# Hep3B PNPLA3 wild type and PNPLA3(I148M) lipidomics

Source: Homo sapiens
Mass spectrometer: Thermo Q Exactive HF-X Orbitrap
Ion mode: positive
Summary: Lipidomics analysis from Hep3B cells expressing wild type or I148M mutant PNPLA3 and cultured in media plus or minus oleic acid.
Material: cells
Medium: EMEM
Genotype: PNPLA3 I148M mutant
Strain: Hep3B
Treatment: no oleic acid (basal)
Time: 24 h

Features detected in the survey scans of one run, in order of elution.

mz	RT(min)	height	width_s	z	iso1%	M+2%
258.1099	0.87	4.6e6	5	1	10	3
261.1307	0.87	3.4e6	8	1	10	-
226.9513	0.87	2.3e6	5	-	-	-
280.0918	0.87	1.2e6	5	-	-	-
305.1568	0.87	8.6e5	8	1	13	-
202.1801	0.87	6.4e5	9	1	15	-
239.1487	0.89	1.3e6	15	-	-	-
414.3363	0.89	1.1e6	11	1	32	-
300.2014	0.89	5.5e5	15	-	-	-
244.1330	0.90	1.6e6	7	-	-	-
231.1202	0.90	6.9e5	7	-	-	-
245.1360	0.90	6.9e5	6	-	-	-
401.3263	0.92	1.3e6	7	2	43	-
213.1095	0.92	1.1e6	6	1	13	-
201.1096	0.92	8.2e5	7	-	-	-
353.2218	0.93	1.1e6	7	1	27	-
400.3187	0.93	1.1e6	9	2	50	-
271.1513	0.93	8.9e5	9	-	-	-
256.1753	0.93	7.1e5	17	-	-	-
243.1201	0.93	7.1e5	6	-	-	-
398.3413	0.95	4.5e6	9	1	30	4
257.1357	0.95	4.3e6	6	1	13	3
284.1180	0.95	6.3e5	10	1	20	-
229.1409	0.96	4.0e6	7	1	11	-
251.1851	0.96	2.2e6	10	1	13	-
448.2326	0.96	1.6e6	10	1	26	-
431.2061	0.96	1.5e6	10	1	25	-
331.2085	0.96	1.4e6	7	1	13	-
233.0783	0.96	1.1e6	7	1	14	-
235.2167	0.96	7.7e5	6	-	-	-
464.2275	0.96	7.4e5	7	1	27	-
453.1879	0.96	7.4e5	7	1	32	-
232.1541	0.96	7.2e5	9	-	-	-
235.1538	0.96	6.9e5	9	-	-	-
252.1803	0.96	6.7e5	9	-	-	-
476.2637	0.96	5.7e5	14	-	-	-
207.1589	0.98	1.9e6	9	-	-	-
254.1360	0.98	1.7e6	6	1	14	-
315.1775	0.98	1.6e6	6	1	15	13
267.1565	0.98	1.5e6	8	1	13	-
277.1280	0.98	1.5e6	9	1	13	-
439.3527	0.98	1.4e6	7	1	28	-
224.1854	0.98	1.4e6	9	1	12	25
225.1384	0.98	1.1e6	10	1	23	-
294.1543	0.98	1.1e6	9	-	-	-
309.1668	0.98	6.9e5	8	1	17	-
269.1357	0.98	6.8e5	7	-	-	-
315.0836	0.98	5.7e5	8	-	-	-
310.2221	0.98	5.4e5	9	-	-	-
309.2267	0.98	5.2e5	10	-	-	-
261.1095	0.99	6.2e6	7	1	14	-
429.1905	0.99	1.5e6	8	1	25	-
446.2169	0.99	1.3e6	8	1	25	-
252.2167	0.99	6.3e5	9	-	-	-
451.1725	0.99	5.6e5	5	-	-	-
232.1905	1.03	5.9e5	7	-	-	-
227.1640	1.03	5.4e5	8	-	-	-
273.0906	1.03	5.1e5	7	-	-	-
251.1640	1.03	5.0e5	8	-	-	-
322.1857	1.04	1.9e6	9	-	-	-
459.2186	1.04	1.6e6	11	-	-	-
476.2449	1.04	1.4e6	11	1	38	-
441.2073	1.04	1.2e6	6	-	-	-
346.2523	1.04	9.3e5	10	-	-	-
503.2558	1.04	8.0e5	5	-	-	-
239.1275	1.04	6.2e5	7	-	-	-
306.2900	1.04	5.7e5	10	-	-	-
264.1803	1.04	5.1e5	7	-	-	-
293.1954	1.04	5.0e5	8	-	-	-
504.2758	1.06	1.9e6	12	1	30	-
228.1956	1.06	1.7e6	8	1	18	-
229.6741	1.06	1.1e6	208	-	-	-
486.2656	1.06	6.7e5	10	-	-	-
503.2802	1.06	6.4e5	11	-	-	-
570.9297	1.07	8.9e5	5	-	-	-
675.3128	1.07	5.6e5	4	-	-	-
357.9557	1.09	3.8e6	7	1	11	53
572.9272	1.09	7.0e5	5	-	-	-
490.3059	1.09	5.1e5	9	-	-	-
340.2112	1.09	4.9e5	5	-	-	-
439.1989	1.11	1.4e6	10	-	-	-
365.3158	1.11	1.3e6	9	1	32	-
343.2087	1.11	7.3e5	9	-	-	-
846.4413	1.12	5.1e6	9	1	48	17
489.2672	1.12	4.7e6	11	-	-	-
514.3158	1.12	3.6e6	12	1	36	-
418.2194	1.12	1.4e6	10	-	-	-
545.3657	1.12	1.1e6	10	-	-	-
318.1907	1.12	1.0e6	9	-	-	-
503.3108	1.12	7.9e5	9	-	-	-
874.4545	1.12	6.6e5	7	-	-	-
456.1693	1.12	5.9e5	9	-	-	-
504.2946	1.12	5.2e5	10	-	-	-
867.3704	1.14	2.9e6	7	1	43	28
214.4960	1.14	1.1e6	11	-	-	-
299.1826	1.14	1.0e6	9	-	-	-
502.2793	1.14	9.0e5	11	-	-	-
263.1275	1.14	6.5e5	10	-	-	-
297.1329	1.14	6.3e5	15	-	-	-
429.6234	1.14	5.0e5	12	-	-	-
338.2531	1.15	1.8e6	10	-	-	-
851.3965	1.15	1.8e6	9	1	62	21
294.2272	1.15	9.3e5	9	-	-	-
483.2484	1.15	7.9e5	10	1	47	-
321.2267	1.15	5.7e5	7	-	-	-
446.2530	1.17	4.5e6	11	1	35	-
544.3627	1.17	2.8e6	11	-	-	-
415.2438	1.17	1.6e6	11	-	-	-
473.2637	1.17	1.5e6	11	1	35	-
417.6947	1.17	1.2e6	6	-	-	-
751.3086	1.17	1.1e6	7	1	69	-
412.7501	1.17	1.0e6	9	-	-	-
639.4002	1.17	8.7e5	6	-	-	-
873.4514	1.17	8.2e5	9	-	-	-
249.2057	1.17	7.2e5	5	-	-	-
534.3058	1.17	6.3e5	10	-	-	-
463.1681	1.17	6.2e5	11	-	-	-
457.3969	1.17	6.2e5	12	-	-	-
434.8753	1.17	5.7e5	11	-	-	-
530.3108	1.17	5.0e5	9	-	-	-
489.3027	1.18	2.5e6	10	-	-	-
332.1488	1.18	2.3e6	9	1	19	-
360.1800	1.18	2.2e6	10	1	25	-
397.2005	1.18	1.4e6	9	-	-	-
295.1172	1.18	1.1e6	11	-	-	-
490.2697	1.18	8.9e5	11	-	-	-
499.2800	1.18	5.1e5	11	-	-	-
315.1222	1.20	9.7e5	9	-	-	-
208.0393	1.20	7.5e5	196	-	-	-
331.2487	1.21	1.7e6	10	1	25	-
230.1902	1.21	9.2e5	5	-	-	-
353.0781	1.23	7.9e5	8	-	-	-
343.2952	1.24	2.3e6	7	-	-	-
288.2894	1.24	2.2e6	10	1	21	-
240.2321	1.24	9.0e5	6	1	18	-
313.3210	1.28	4.7e6	10	1	20	2
272.2582	1.29	7.3e5	10	-	-	-
214.2528	1.31	6.4e5	8	1	18	-
306.2636	1.40	4.1e6	8	1	18	2
785.6508	1.40	9.5e5	5	1	52	15
230.2478	1.40	6.7e5	7	1	11	-
388.2115	1.43	5.1e6	10	1	24	4
381.1096	1.43	1.3e6	11	-	-	-
233.1106	1.43	1.1e6	7	1	16	-
361.1838	1.43	8.6e5	11	1	16	-
387.1911	1.45	1.0e6	10	1	24	-
343.1538	1.47	2.6e6	11	1	23	3
360.1803	1.48	3.7e6	11	-	-	-
288.2532	1.50	2.9e6	10	1	19	-
291.2316	1.51	8.3e5	12	1	20	-
311.2093	1.51	5.1e5	10	1	13	-
430.3476	1.53	5.6e5	14	2	56	-
310.1799	1.55	1.3e6	10	1	20	-
298.2739	1.55	8.4e5	7	1	18	-
280.2633	1.55	7.7e5	7	1	19	-
312.2296	1.55	6.7e5	10	1	23	-
267.1718	1.56	3.8e6	10	1	13	-
264.1745	1.56	6.9e5	7	1	23	-
258.2215	1.56	5.7e5	8	1	21	-
298.3467	1.58	1.2e6	13	1	22	-
385.2734	1.61	7.0e5	7	1	30	-
371.3265	1.63	7.4e5	10	1	26	-
342.1674	1.64	1.2e6	10	1	21	-
279.1589	1.66	6.6e6	10	1	18	2
301.1409	1.66	5.0e6	10	1	18	-
324.2167	1.66	2.5e6	11	1	19	2
317.1148	1.66	1.3e6	10	1	17	7
378.3212	1.66	5.6e5	10	1	24	-
316.3208	1.66	5.5e5	18	1	21	-
579.2926	1.67	8.9e5	10	1	39	8
323.1964	1.67	5.3e5	12	-	-	-
468.3083	1.74	2.5e6	9	1	24	4
568.3396	1.79	5.8e5	13	1	32	8
512.4156	1.80	1.4e6	48	1	28	7
468.3893	1.80	9.7e5	48	1	24	-
393.3290	1.80	6.1e5	12	2	55	-
494.3240	1.88	3.7e6	12	1	28	4
544.3397	1.88	1.4e6	13	1	31	7
425.2143	1.90	9.2e5	13	1	22	-
332.3310	1.91	3.0e6	11	1	25	2
403.2324	1.91	7.4e5	13	1	20	-
448.2902	1.91	6.1e5	13	1	26	-
520.3397	1.93	9.0e5	17	1	30	6
502.2927	1.93	8.4e5	8	1	30	-
282.2790	2.02	6.4e6	7	1	21	2
300.2896	2.02	6.2e6	7	1	19	2
482.3242	2.10	1.6e6	9	1	24	5
316.2845	2.10	8.8e5	12	1	18	-
326.3780	2.13	3.0e6	13	1	23	3
790.5883	2.13	6.0e5	97	1	41	-
562.3195	2.16	6.5e5	14	1	38	9
545.2929	2.16	6.0e5	15	1	34	-
330.3365	2.18	7.9e5	11	1	21	-
590.3516	2.18	7.4e5	14	1	40	15
339.2893	2.21	6.5e5	9	1	22	-
508.3398	2.24	8.0e5	10	1	28	-
302.3052	2.26	1.2e6	14	1	20	-
703.5394	2.29	5.5e5	54	1	24	-
405.2211	2.38	7.0e5	12	1	30	-
523.2456	2.43	6.4e5	14	1	33	9
530.3481	2.44	2.7e6	15	1	33	7
502.3162	2.44	1.7e6	14	1	30	6
529.3272	2.44	1.4e6	14	1	19	5
485.2896	2.44	1.4e6	15	1	38	7
507.2717	2.44	6.6e5	15	1	36	-
688.5201	2.46	1.1e6	40	1	41	9
394.3525	2.47	5.7e5	31	1	25	-
644.4941	2.49	1.5e6	17	1	37	9
350.3262	2.49	7.6e5	20	-	-	-
400.3419	2.50	3.1e6	7	1	29	-
438.3787	2.50	9.4e5	38	-	-	-
600.4678	2.52	2.0e6	16	1	33	8
311.2554	2.52	6.9e5	21	1	18	-
556.4416	2.55	2.7e6	15	1	31	6
493.1207	2.55	5.0e5	5	-	-	-
499.5894	2.55	5.0e5	5	-	-	-
518.3214	2.56	5.9e6	7	1	28	-
512.4155	2.59	2.8e6	15	1	33	7
496.2965	2.59	1.0e6	10	-	-	-
478.3294	2.59	5.2e5	7	-	-	-
540.4468	2.63	1.4e6	86	1	36	-
313.2733	2.63	8.2e5	7	1	21	-
476.2744	2.63	7.6e5	6	1	24	-
468.3892	2.64	2.6e6	15	1	28	4
628.4991	2.65	1.3e6	74	-	-	-
424.3628	2.67	1.9e6	14	1	28	40
584.4730	2.67	1.4e6	92	-	-	-
469.3132	2.70	2.0e6	14	1	24	-
492.3891	2.70	9.4e5	8	1	27	-
452.3943	2.70	7.3e5	77	1	28	-
551.3807	2.72	4.8e6	9	1	29	6
380.3367	2.72	1.5e6	13	1	24	-
672.5252	2.72	1.1e6	74	1	41	-
544.3369	2.72	1.0e6	11	1	35	-
363.3100	2.72	1.0e6	13	1	27	-
408.3680	2.72	5.5e5	18	-	-	-
681.3424	2.72	5.2e5	18	-	-	-
716.5513	2.73	8.3e5	61	-	-	-
760.5782	2.73	6.6e5	60	-	-	-
594.3764	2.75	6.7e5	23	-	-	-
529.3615	2.75	5.8e5	11	1	24	-
336.3104	2.76	7.8e5	12	1	19	-
509.3343	2.76	5.6e5	6	1	25	-
319.2840	2.76	5.1e5	11	1	18	-
486.3458	2.78	8.5e5	6	-	-	-
360.3621	2.80	1.5e6	13	1	30	-
420.3319	2.87	7.1e5	15	1	28	-
682.3653	2.91	7.4e5	19	1	40	8
650.4387	2.91	5.5e5	11	1	43	-
654.3317	2.92	1.5e6	9	1	40	9
637.3051	2.92	1.4e6	11	1	36	7
376.2633	2.97	1.3e6	11	1	30	-
480.3448	3.03	1.4e6	11	1	27	-
328.3208	3.05	5.7e5	8	1	23	-
603.4969	3.08	7.9e5	15	2	82	-
622.4077	3.12	5.0e5	22	-	-	-
482.3608	3.18	1.0e6	12	1	29	6
344.3158	3.18	5.0e5	13	1	25	-
510.3554	3.19	5.9e6	10	1	27	5
408.2929	3.22	1.5e6	9	1	25	4
468.3084	3.26	1.1e6	7	1	24	-
358.3677	3.30	8.2e5	11	1	23	-
536.3709	3.32	6.1e5	11	1	32	-
554.1760	3.46	1.1e6	8	1	51	38
371.1012	3.46	7.5e5	6	1	28	15
369.3838	3.61	6.9e5	10	1	27	-
382.3102	3.69	1.4e6	10	1	32	-
716.5514	3.69	9.9e5	42	-	-	-
430.3890	3.69	8.9e5	6	1	26	-
672.5253	3.75	1.4e6	25	1	38	9
628.4992	3.80	2.0e6	21	1	38	8
428.3728	3.84	9.0e5	9	1	30	-
650.4387	3.86	2.6e6	24	1	37	9
584.4730	3.86	2.5e6	19	1	36	8
540.4467	3.93	3.0e6	19	1	31	6
496.4205	3.99	3.2e6	17	1	27	7
546.3525	4.01	5.5e6	10	1	28	6
676.4544	4.03	6.4e5	27	1	42	-
379.2815	4.04	9.4e5	6	1	23	-
246.2426	4.04	6.1e5	287	-	-	-
452.3941	4.06	2.3e6	15	1	27	4
504.3059	4.06	1.9e6	7	1	25	-
341.3048	4.06	1.4e6	8	1	26	-
464.3138	4.06	6.2e5	7	1	36	-
352.2455	4.06	6.2e5	9	-	-	-
550.3865	4.07	3.6e6	13	1	29	6
408.3680	4.12	1.4e6	14	1	24	-
391.3413	4.14	6.9e5	13	1	25	-
508.3398	4.15	7.6e5	8	1	32	-
364.3419	4.22	6.5e5	14	1	24	-
430.3639	4.52	1.7e6	14	1	24	6
431.3843	4.52	1.2e6	14	1	28	-
228.1958	4.52	9.9e5	12	1	15	-
408.3083	4.52	7.8e5	14	1	23	-
226.1801	4.52	7.1e5	14	1	14	-
508.3761	4.70	6.1e5	20	1	37	-
466.3290	4.79	5.8e5	8	1	26	-
367.2816	4.90	7.3e5	12	1	20	-
628.1943	4.92	1.3e6	7	1	58	42
510.3917	4.92	6.9e5	17	1	29	-
538.3865	4.95	1.4e6	14	1	31	6
430.3638	5.00	9.9e5	13	1	25	-
228.1958	5.00	9.2e5	14	1	16	-
431.3842	5.00	8.4e5	14	1	34	-
244.1906	5.01	5.7e5	13	1	13	-
284.2946	5.33	2.7e6	11	1	22	-
429.2102	5.38	1.0e6	7	1	24	7
393.2972	5.41	9.6e5	18	1	25	-
746.6777	5.51	4.0e6	30	1	56	15
310.3101	5.51	5.7e5	11	-	-	-
745.6562	5.55	4.5e6	18	-	-	-
725.6872	5.56	7.0e5	11	1	49	-
739.5726	5.56	5.8e5	43	1	48	18
435.3213	5.73	4.7e6	17	1	31	-
450.3572	5.75	1.6e6	15	1	31	-
798.5870	5.76	4.4e6	11	1	58	16
819.5162	5.76	3.2e6	12	1	49	22
464.3366	5.76	2.0e6	14	1	31	-
279.1588	5.76	1.7e6	11	1	16	-
520.4356	5.76	9.4e5	14	1	41	-
209.0807	5.78	1.8e6	11	1	12	-
490.3887	5.78	5.0e5	14	1	44	-
464.3731	5.80	9.9e5	14	-	-	-
783.5736	5.83	6.2e5	6	1	55	14
393.2973	5.94	2.4e6	10	1	24	3
371.3152	5.94	8.0e5	12	1	24	-
416.3731	5.94	7.0e5	9	1	24	-
552.4021	6.03	2.0e6	15	-	-	-
553.4056	6.08	6.5e5	15	1	21	-
510.3552	6.11	1.2e6	6	1	26	-
760.6917	6.14	5.0e5	20	-	-	-
746.6733	6.17	4.0e6	27	1	56	16
739.5734	6.17	9.6e5	27	-	-	-
718.6457	6.19	1.1e6	70	1	49	16
665.5974	6.22	2.1e6	28	1	55	14
759.6719	6.22	5.9e5	16	1	39	-
723.6006	6.23	6.7e6	19	1	50	13
745.6563	6.23	6.5e6	27	-	-	-
683.6080	6.23	1.8e6	29	1	53	13
702.5362	6.23	1.4e6	337	-	-	-
615.4868	6.23	8.8e5	63	-	-	-
740.5766	6.23	5.8e5	16	1	33	-
747.5658	6.23	5.0e5	48	-	-	-
663.6396	6.23	4.9e5	20	1	46	-
725.6873	6.25	1.7e6	19	1	40	-
699.6032	6.25	1.6e6	19	1	47	-
926.6876	6.25	6.4e5	6	2	122	-
367.3357	6.28	6.4e5	9	1	25	-
401.3411	6.36	6.5e5	7	1	24	-
702.2139	6.40	2.0e6	6	1	66	52
386.3414	6.40	1.0e6	9	1	28	-
729.2246	6.40	7.0e5	6	1	45	39
338.3415	6.43	4.4e6	9	1	23	-
746.6722	6.51	3.7e6	36	1	63	16
700.6064	6.51	8.0e5	77	-	-	-
570.4573	6.53	2.6e6	282	1	34	-
790.5883	6.53	7.4e5	243	1	44	-
759.6718	6.53	6.6e5	80	-	-	-
721.5843	6.53	5.3e5	40	-	-	-
658.5097	6.55	2.0e6	247	-	-	-
740.5784	6.55	6.0e5	38	1	36	-
984.7291	6.55	5.3e5	6	2	116	-
482.4048	6.56	1.8e6	274	1	29	6
703.5398	6.56	6.2e5	57	-	-	-
703.6277	6.59	5.0e6	76	1	31	8
725.6872	6.59	1.6e6	35	1	45	10
743.6403	6.59	5.2e5	37	-	-	-
526.4311	6.61	2.5e6	296	-	-	-
364.3570	6.61	2.4e6	8	1	25	4
614.4835	6.61	2.3e6	311	-	-	-
312.3258	6.61	1.8e6	7	1	22	-
739.5731	6.61	1.1e6	62	-	-	-
725.6074	6.61	9.7e5	62	-	-	-
527.4346	6.68	7.5e5	251	-	-	-
681.8448	6.70	5.2e5	7	3	134	-
395.3129	6.75	1.5e6	8	1	27	-
494.3601	6.76	1.6e6	8	1	28	-
701.1921	6.84	5.1e5	6	3	107	-
364.3569	6.85	2.2e6	9	1	27	-
538.4230	6.90	9.0e5	13	1	30	-
482.3238	6.93	9.1e5	37	1	31	-
441.2972	7.07	4.9e6	34	1	28	5
457.2711	7.07	1.4e6	32	1	29	-
463.3530	7.07	1.2e6	27	-	-	-
859.6052	7.07	9.0e5	21	1	63	23
419.3152	7.08	4.8e6	26	1	28	4
746.6716	7.08	3.7e6	20	-	-	-
464.3730	7.08	2.3e6	30	1	28	5
729.6499	7.11	1.2e6	35	1	56	20
683.6080	7.14	2.2e6	75	1	53	-
312.3258	7.14	1.5e6	8	1	20	-
719.6486	7.14	7.6e5	74	1	28	-
352.2455	7.14	6.5e5	9	1	25	-
739.8868	7.14	5.0e5	6	3	104	-
384.3255	7.14	4.9e5	14	-	-	-
665.5974	7.15	2.8e6	75	1	46	11
699.6032	7.15	1.9e6	76	-	-	-
338.3414	7.28	1.8e6	10	1	22	-
492.4023	7.28	1.3e6	11	1	27	7
470.4201	7.28	1.2e6	10	1	32	-
